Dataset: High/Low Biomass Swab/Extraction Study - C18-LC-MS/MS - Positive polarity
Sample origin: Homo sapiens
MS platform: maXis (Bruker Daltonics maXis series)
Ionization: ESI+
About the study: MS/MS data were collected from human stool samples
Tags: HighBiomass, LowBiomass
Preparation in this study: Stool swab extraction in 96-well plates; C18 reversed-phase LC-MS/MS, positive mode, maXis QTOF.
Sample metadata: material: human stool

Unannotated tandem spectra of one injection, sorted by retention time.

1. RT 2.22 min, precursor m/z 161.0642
97.066|11
97.992|17
100.052|10
109.039|19
112.999|16
113.964|14
115.074|27
121.052|15
123.075|10
125.035|10
125.060|13
125.987|13
126.043|12
130.024|15
138.040|17
138.100|13
139.055|19
140.044|15
141.058|10
143.067|14
143.108|26
143.956|13
144.037|13
145.021|15
147.044|14
151.052|16
155.039|10
161.064|100

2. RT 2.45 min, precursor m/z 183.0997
96.972|16
97.965|14
105.027|15
113.960|13
119.086|18
120.083|17
122.032|20
123.082|14
124.037|15
125.056|31
127.071|14
128.052|17
129.071|16
131.087|13
134.107|20
137.091|15
144.001|17
152.060|19
152.092|20
156.033|15
159.968|42
160.065|20
161.065|32
165.015|13
165.064|30
165.090|13
181.056|15
183.099|100

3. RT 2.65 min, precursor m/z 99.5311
79.016|92
82.019|95
88.025|100
97.026|82

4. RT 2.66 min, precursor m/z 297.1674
93.082|10
109.062|16
121.041|12
122.146|15
125.057|11
126.055|12
153.055|12
155.069|10
156.073|13
173.064|11
179.146|12
183.099|18
185.093|18
198.070|11
202.100|11
203.074|33
209.121|12
213.093|10
214.125|12
215.089|11
222.064|12
240.125|11
259.075|11
276.178|10
279.085|15
279.128|11
279.154|11
297.167|100

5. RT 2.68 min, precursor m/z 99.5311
79.020|93
95.032|100
97.029|37

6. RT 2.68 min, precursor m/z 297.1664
127.078|13
149.052|14
163.077|13
165.058|15
169.052|14
169.089|14
170.144|14
208.059|13
209.086|17
209.115|14
217.129|23
219.064|14
221.089|14
233.112|21
235.140|19
247.248|13
253.103|19
261.069|15
266.091|15
277.180|17
278.134|14
279.085|13
279.152|20
280.171|15
284.067|13
288.079|13
295.158|13
297.165|100

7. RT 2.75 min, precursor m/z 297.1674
88.111|10
95.119|10
109.037|10
115.040|11
142.037|10
144.983|9
145.060|11
151.116|10
157.073|12
164.041|12
165.094|9
179.108|15
190.985|10
192.121|10
207.056|10
208.083|18
211.067|10
213.084|11
217.091|18
240.063|10
249.149|15
258.119|10
272.083|10
275.056|10
279.073|11
281.063|9
281.143|16
297.167|100

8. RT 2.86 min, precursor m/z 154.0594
83.048|9
93.034|13
95.088|11
97.064|12
98.002|12
107.049|13
109.044|12
111.044|11
121.046|10
125.067|13
127.035|57
127.075|11
128.038|15
131.976|13
135.077|13
135.119|13
136.054|10
136.075|13
136.993|12
137.056|13
140.044|11
141.052|24
142.056|11
143.058|11
144.080|14
151.032|13
151.049|13
154.059|100

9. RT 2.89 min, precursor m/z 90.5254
79.016|58
79.496|9
88.023|100
88.524|57

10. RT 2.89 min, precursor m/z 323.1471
95.049|12
109.064|15
126.086|13
139.076|23
142.091|12
151.027|12
158.995|21
177.091|14
181.052|13
191.106|13
202.119|12
203.084|13
205.015|11
205.115|13
220.065|14
225.105|13
242.070|13
244.103|15
249.070|16
263.077|13
265.147|18
277.146|13
287.175|13
305.133|28
307.148|18
321.128|16
321.159|13
323.145|100

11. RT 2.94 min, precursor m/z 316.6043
98.974|24
105.035|20
128.119|21
146.072|20
149.059|100
155.108|24
167.072|17
173.043|21
178.019|18
181.050|30
194.033|19
197.053|20
211.164|21
214.095|20
230.066|18
236.121|19
262.085|17
265.140|37
268.106|19
269.090|24
275.085|24
279.156|31
283.155|36
287.097|22
299.150|23
305.096|97
305.150|17
314.098|35

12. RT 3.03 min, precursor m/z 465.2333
128.070|12
133.049|19
135.117|16
151.037|17
153.127|41
157.068|10
167.049|10
169.051|12
175.074|12
176.120|10
181.047|16
183.081|13
191.070|16
211.140|10
227.168|14
237.087|13
240.085|10
249.139|15
261.091|13
267.156|100
268.159|12
299.264|11
311.223|12
336.656|10
399.169|13
405.154|19
408.172|12
447.126|10

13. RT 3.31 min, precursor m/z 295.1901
95.089|50
101.060|48
107.052|53
125.096|60
135.077|52
135.117|52
136.124|55
159.122|48
161.097|53
177.127|52
200.112|57
204.125|67
211.134|86
227.063|53
250.145|49
255.103|57
267.051|56
271.044|67
273.082|49
277.176|100
278.080|48
279.202|49
282.069|50
284.013|49
285.062|72
293.147|64
293.173|51
295.192|52

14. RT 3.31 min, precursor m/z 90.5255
79.013|42
88.021|100
88.526|41

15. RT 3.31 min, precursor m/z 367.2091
83.088|11
101.063|13
110.017|9
146.062|11
149.062|8
173.095|8
185.067|9
193.126|9
198.072|10
208.109|9
211.092|9
216.090|9
219.019|9
229.051|9
230.069|9
232.763|11
238.105|10
247.123|10
247.179|9
262.227|9
263.135|15
274.116|9
322.180|11
349.196|25
350.155|12
365.137|9
365.193|30
367.211|100

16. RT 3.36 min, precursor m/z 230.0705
100.989|3
101.093|1
105.034|28
106.036|5
109.066|1
145.017|8
146.020|1
149.060|9
150.064|11
151.068|1
153.094|1
160.992|13
163.025|8
164.984|2
165.002|1
179.002|9
181.041|1
195.056|1
197.013|9
207.053|5
211.080|2
211.097|2
212.101|3
215.023|4
217.065|2
217.091|1
225.061|3
230.071|100

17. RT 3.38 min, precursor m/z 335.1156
105.034|14
106.038|2
130.987|2
145.018|3
149.059|4
160.993|8
163.027|4
179.001|5
181.040|2
197.009|3
205.121|1
207.055|7
208.058|2
215.025|1
230.070|100
231.073|6
232.066|1
232.112|1
249.043|3
250.050|2
255.109|1
267.052|8
268.058|1
285.062|5
286.067|1
293.088|2
313.063|1
333.166|2

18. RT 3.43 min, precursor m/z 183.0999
82.076|38
85.029|35
91.052|31
93.069|27
95.085|29
96.089|30
97.066|42
97.967|29
99.082|37
107.086|56
110.103|27
123.081|45
125.061|58
125.124|46
137.129|29
141.956|54
142.996|27
144.054|32
150.065|34
152.065|28
156.140|44
159.969|44
160.997|41
165.095|62
165.134|28
167.108|28
181.085|37
183.102|100

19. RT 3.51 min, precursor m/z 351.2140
101.057|4
167.107|3
191.106|4
204.069|3
205.053|4
213.134|3
221.113|3
230.073|3
235.093|4
235.143|4
236.095|3
244.134|3
246.107|5
247.104|5
249.037|4
253.108|4
294.140|3
301.065|3
317.216|3
324.887|3
325.005|3
333.206|17
334.205|4
335.184|3
347.140|3
349.156|4
349.199|8
351.215|100

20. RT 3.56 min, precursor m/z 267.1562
99.048|7
105.031|11
109.104|6
111.092|9
121.026|7
139.109|8
146.038|7
150.037|7
163.026|8
165.058|7
178.125|7
179.102|7
195.096|13
209.115|7
219.128|6
225.021|7
225.093|6
227.093|7
238.108|7
239.087|8
245.043|9
249.142|12
251.101|7
251.165|6
253.869|7
256.132|6
265.140|10
267.157|100

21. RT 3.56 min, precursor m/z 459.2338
127.113|5
139.076|5
144.049|5
175.068|5
188.098|5
191.084|5
199.005|5
205.121|5
215.113|6
225.102|5
230.065|6
233.078|100
234.084|15
241.079|4
247.141|5
249.054|5
249.147|17
251.121|6
280.123|4
301.148|4
310.168|5
337.178|5
339.130|5
349.099|5
354.132|8
406.120|5
421.192|4
427.280|7

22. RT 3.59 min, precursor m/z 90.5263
79.018|100
79.934|40
87.002|76
87.960|18
88.007|36
88.023|87
88.079|29

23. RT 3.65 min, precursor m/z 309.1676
85.029|13
85.083|20
95.084|15
107.085|20
108.138|13
121.102|16
127.074|17
141.100|12
149.060|19
149.091|26
153.092|12
155.105|29
165.025|14
175.111|20
193.086|14
199.123|13
208.101|13
210.105|13
215.141|16
223.106|13
224.038|13
225.111|24
229.156|15
249.155|15
291.193|28
293.216|22
307.157|17
309.168|100

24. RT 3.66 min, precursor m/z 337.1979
92.042|11
93.071|10
96.086|11
124.163|9
163.077|12
163.118|11
169.081|10
172.077|11
173.064|15
179.020|12
179.111|10
200.084|10
231.113|11
234.127|10
248.116|17
251.157|12
254.122|10
261.146|10
266.163|9
275.134|13
282.157|11
293.101|10
303.189|10
315.079|10
321.212|10
322.083|11
335.183|34
337.200|100

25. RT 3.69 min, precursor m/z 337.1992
85.031|19
122.069|15
151.110|15
153.089|16
167.108|17
170.059|25
175.114|16
177.017|18
195.095|17
201.046|21
203.146|17
220.103|15
225.167|19
233.094|19
236.127|18
244.100|19
245.098|17
260.167|17
265.100|15
291.100|15
293.220|20
303.158|16
317.214|15
319.179|15
321.171|25
327.681|15
335.181|46
337.198|100

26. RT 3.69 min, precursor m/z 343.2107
101.059|48
109.105|55
113.100|53
123.082|81
133.104|46
155.110|72
161.093|47
163.031|46
163.076|77
164.083|92
165.109|46
174.083|52
193.117|45
196.131|57
220.092|51
228.037|52
232.157|47
255.204|50
273.186|66
276.078|48
291.193|52
293.162|46
295.123|48
307.195|48
325.194|100
326.200|57
327.233|47
343.215|66

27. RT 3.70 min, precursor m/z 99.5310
79.018|100
88.022|52
97.032|47

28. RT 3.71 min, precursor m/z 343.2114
107.084|32
110.103|33
111.077|33
137.099|37
139.077|32
143.116|58
152.112|30
153.092|31
156.093|36
161.060|32
163.076|100
164.081|32
167.104|40
183.027|30
199.148|30
200.092|31
203.036|33
218.123|35
223.136|30
277.173|32
281.172|33
291.195|63
304.164|33
306.178|33
323.226|32
325.204|52
327.175|53
343.208|74

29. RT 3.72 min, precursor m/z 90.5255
79.018|100
79.519|22
80.294|10
88.023|93
88.429|5
88.524|18
88.801|7
90.523|45

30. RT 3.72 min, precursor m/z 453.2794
127.080|8
135.087|7
153.050|8
157.088|7
163.041|7
193.054|6
193.092|7
196.065|7
199.067|6
210.887|8
217.090|7
241.116|8
245.151|7
258.170|9
259.170|8
277.024|7
297.162|11
326.171|6
335.071|7
361.269|7
369.137|7
385.196|7
389.237|7
433.251|10
434.284|8
435.264|19
451.266|63
453.282|100
